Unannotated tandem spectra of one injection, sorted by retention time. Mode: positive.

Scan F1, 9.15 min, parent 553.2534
553.2546	1.00
447.3925	0.05
419.1790	0.12
412.3816	0.05
411.3758	0.07
313.1999	0.08
301.2093	0.05
181.0758	0.05
156.9597	0.05
95.0865	0.06

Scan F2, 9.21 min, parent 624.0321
624.0336	0.02
622.0288	1.00
558.0150	0.05
540.0048	0.14
477.9885	0.05
475.9923	0.03
455.9857	0.03
415.9705	0.02
393.9686	0.03

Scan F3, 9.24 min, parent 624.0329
622.0287	1.00
558.0139	0.04
540.0048	0.12
477.9879	0.05
475.9919	0.03
455.9847	0.03
415.9711	0.02
413.9749	0.02
393.9693	0.03
331.9527	0.02

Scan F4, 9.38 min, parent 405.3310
405.3309	1.00
363.1913	0.13
340.2166	0.14
339.2141	0.18
321.2057	0.22
250.1760	0.14
220.8017	0.09
206.1591	0.09
163.1025	0.10
135.1180	0.10

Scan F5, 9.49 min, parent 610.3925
505.3587	0.15
439.3875	0.20
426.3926	0.42
425.3882	1.00
346.1552	0.13
333.1545	0.14
225.1337	0.13
184.0670	0.22
173.0174	0.45
155.0072	0.44

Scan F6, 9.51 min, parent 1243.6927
623.0005	0.14
622.2810	0.08
621.9960	1.00
621.2752	0.19
537.4755	0.15
536.4760	0.35
518.4677	0.14
366.1200	0.11
264.2544	0.10
204.0759	0.38

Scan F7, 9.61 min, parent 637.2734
637.2715	0.36
582.2197	0.34
581.2142	1.00
525.1536	0.51
469.0963	0.15
394.0707	0.10
393.0670	0.42
338.0119	0.11
337.0073	0.33
239.0337	0.12

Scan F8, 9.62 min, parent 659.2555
659.2573	1.00
582.2077	0.07
580.4780	0.05
341.3597	0.06
324.1688	0.09
253.0262	0.06
241.0398	0.05
176.1112	0.05
136.0541	0.05
109.0930	0.05

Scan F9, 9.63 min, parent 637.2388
637.2384	0.33
582.1854	0.31
581.1816	1.00
526.1274	0.10
525.1246	0.38
469.0676	0.07
394.0470	0.06
393.0446	0.39
336.9882	0.37
147.1012	0.07

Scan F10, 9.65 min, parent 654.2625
639.2403	0.09
638.2407	0.27
637.2381	0.62
583.1873	0.10
582.1843	0.36
581.1814	1.00
526.1265	0.09
525.1235	0.30
393.0436	0.23
336.9875	0.21

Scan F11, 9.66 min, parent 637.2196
637.2180	0.24
582.1655	0.30
581.1633	1.00
526.1095	0.11
525.1074	0.43
469.0520	0.10
393.0319	0.49
336.9771	0.45
239.0126	0.07
147.0960	0.10

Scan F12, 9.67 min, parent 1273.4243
639.2212	0.06
638.2193	0.30
637.2170	1.00
582.1642	0.08
581.1619	0.30
525.1047	0.03

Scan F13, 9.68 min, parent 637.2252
637.2220	0.33
582.1693	0.33
581.1678	1.00
526.1138	0.11
525.1111	0.51
469.0551	0.11
394.0375	0.08
393.0349	0.49
336.9800	0.46
147.0972	0.10

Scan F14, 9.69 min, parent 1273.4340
639.2255	0.08
638.2238	0.32
637.2208	1.00
583.1720	0.02
582.1683	0.11
581.1653	0.38
525.1090	0.04

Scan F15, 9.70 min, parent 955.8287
639.2247	0.07
638.2229	0.35
637.2197	1.00
583.1703	0.06
582.1672	0.21
581.1649	0.66
526.1144	0.03
525.1093	0.12
393.0339	0.07
336.9788	0.04

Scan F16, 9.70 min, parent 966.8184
661.2051	0.08
660.2011	0.39
659.1992	0.99
639.2259	0.11
638.2202	0.37
637.2198	1.00
582.1683	0.25
581.1640	0.67
525.1090	0.12
393.0331	0.09

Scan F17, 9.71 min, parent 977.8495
662.2320	0.03
661.2344	0.09
660.2302	0.34
659.2273	1.00
639.2616	0.04
638.2526	0.05
637.2440	0.14
582.1962	0.02
581.1904	0.05

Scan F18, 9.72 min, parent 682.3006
639.2526	0.29
638.2469	0.62
637.2491	0.29
583.1962	0.50
582.1906	1.00
581.1898	0.75
526.1324	0.35
525.1311	0.26
394.0630	0.27
393.0522	0.22

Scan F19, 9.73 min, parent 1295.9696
677.2551	0.12
661.2346	0.11
660.2333	0.30
659.3881	0.14
659.2271	1.00
646.7302	0.12
637.2413	0.12
567.2162	0.11
552.2368	0.12
313.1258	0.13

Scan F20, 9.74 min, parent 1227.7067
682.5295	0.15
522.4921	0.23
521.4896	0.61
520.4858	1.00
502.4777	0.36
366.1220	0.25
265.2581	0.21
264.2564	0.53
204.0779	0.82
186.0680	0.36

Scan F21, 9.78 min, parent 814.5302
814.5291	0.11
533.9952	0.05
453.0844	0.05
392.2740	0.05
341.2933	0.05
233.1302	0.05
185.0727	0.11
184.0673	1.00
108.0886	0.05
101.0646	0.05

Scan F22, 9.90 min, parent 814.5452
814.5471	0.12
581.2947	0.07
290.3079	0.07
185.0734	0.07
184.0707	1.00
155.1138	0.08
155.0173	0.08
149.1029	0.08
137.1294	0.07
124.9969	0.11

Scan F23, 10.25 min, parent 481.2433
481.2441	1.00
479.2750	0.16
340.2881	0.11
299.7038	0.09
281.8698	0.08
275.0767	0.09
263.1942	0.08
213.1241	0.08
185.0030	0.12
123.0783	0.08

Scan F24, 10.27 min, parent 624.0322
624.0322	0.02
622.0284	1.00
558.0156	0.06
540.0050	0.15
477.9873	0.06
475.9919	0.04
455.9856	0.03
413.9752	0.04
393.9695	0.04
331.9519	0.03

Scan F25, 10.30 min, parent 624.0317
624.0322	0.02
622.0282	1.00
558.0150	0.04
540.0045	0.13
477.9887	0.05
475.9929	0.04
455.9854	0.03
413.9757	0.02
393.9683	0.03

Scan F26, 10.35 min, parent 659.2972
659.2977	1.00
657.4354	0.04
652.2156	0.04
479.2522	0.04
393.1918	0.04
265.2545	0.04
184.0697	0.06
169.9998	0.03
145.1067	0.04
121.0981	0.04

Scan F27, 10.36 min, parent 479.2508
479.2502	1.00
437.0573	0.09
433.3502	0.09
419.3753	0.10
268.8113	0.09
253.1617	0.09
239.0129	0.08
153.0790	0.09
108.9842	0.09
97.1018	0.09

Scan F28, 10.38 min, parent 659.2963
659.2977	1.00
657.0501	0.02
644.3690	0.02
640.1476	0.02
604.2982	0.02
477.0122	0.02
421.2689	0.02
402.7109	0.01
233.9989	0.02
131.0886	0.02

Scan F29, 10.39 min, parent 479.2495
479.2454	1.00
425.3052	0.14
330.7227	0.15
307.1975	0.16
287.1581	0.16
184.9818	0.15
181.0183	0.14
168.0327	0.20
164.0701	0.17
140.0627	0.16

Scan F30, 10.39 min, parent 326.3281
326.3287	1.00
285.2693	0.28
257.2575	0.32
256.2559	0.67
251.9037	0.16
243.8743	0.15
220.8616	0.15
215.8819	0.13
172.0215	0.13
95.0818	0.12

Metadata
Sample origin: Homo sapiens
Acquired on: maXis
Preparation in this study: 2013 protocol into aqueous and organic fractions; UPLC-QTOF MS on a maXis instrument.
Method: organic extract, maXis
Material: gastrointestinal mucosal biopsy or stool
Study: Human dataset
